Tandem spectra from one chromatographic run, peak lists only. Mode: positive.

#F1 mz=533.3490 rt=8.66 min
133.0853 6
144.0780 4
533.3477 100

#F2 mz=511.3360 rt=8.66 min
144.0767 5
177.1136 6
377.2175 5
511.3341 100

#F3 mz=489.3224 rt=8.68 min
89.0584 4
333.1915 4
489.3208 100

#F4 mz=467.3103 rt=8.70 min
133.0845 6
467.3110 100

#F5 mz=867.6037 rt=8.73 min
659.2824 3
867.6023 100

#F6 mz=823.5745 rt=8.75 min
823.5759 100
823.6996 2

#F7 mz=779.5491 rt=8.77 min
184.0735 2
779.5495 100

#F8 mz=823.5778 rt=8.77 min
823.5762 100

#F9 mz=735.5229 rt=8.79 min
735.4123 2
735.5233 100

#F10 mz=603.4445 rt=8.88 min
365.1036 5
603.4435 100

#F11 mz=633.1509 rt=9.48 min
223.0636 5
225.0514 4
227.0423 2
285.0088 3
287.0073 6
299.0652 4
301.0625 5
355.0735 5
356.0732 5
357.0686 6
358.0693 2
359.0587 2
633.1493 100

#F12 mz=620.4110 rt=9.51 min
289.9425 8
291.9357 6
331.9532 16
351.9619 9
393.9709 26
413.9758 17
415.9718 15
455.9889 23
475.9930 24
477.9894 41
540.0067 100
541.0084 13
558.0166 41
620.4130 17

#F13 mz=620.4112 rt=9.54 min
289.9426 6
331.9549 10
333.9484 6
351.9603 9
393.9724 17
413.9791 14
415.9748 14
455.9849 17
457.9848 5
475.9952 20
477.9898 44
540.0060 100
541.0083 15
558.0170 36

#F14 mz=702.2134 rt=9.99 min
184.0764 25
223.0640 90
225.0431 31
281.0490 41
297.0830 23
299.0625 100
301.0599 22
355.0689 99
356.0663 26
357.0650 30
359.0327 46
360.0316 33
371.1011 45
372.1033 23

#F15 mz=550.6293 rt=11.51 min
135.0031 9
216.0008 5
550.6292 100

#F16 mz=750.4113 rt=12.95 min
135.0036 3
152.9659 2
237.9834 2
709.3818 100
710.3826 42
711.3817 44
712.3826 20
713.3993 2

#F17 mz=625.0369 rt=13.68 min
393.9715 3
455.9870 2
475.9942 3
477.9893 5
540.0060 11
558.0168 4
622.0287 100
623.0319 18

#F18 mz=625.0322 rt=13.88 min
393.9712 2
455.9885 2
475.9939 2
477.9892 4
540.0061 11
558.0157 4
622.0289 100
623.0314 18

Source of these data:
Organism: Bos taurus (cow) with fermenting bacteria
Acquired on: maXis
Preparation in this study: Ethanol-water extraction (FoodOmics protocol); C18 reverse-phase UHPLC, Bruker maXis Impact HD, ESI positive, MS and MS/MS; sulfadimethoxine internal standard.
Material: yogurt
Method: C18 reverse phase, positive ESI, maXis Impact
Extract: ethanol-water (19:1)
Brand: Kroger
Project: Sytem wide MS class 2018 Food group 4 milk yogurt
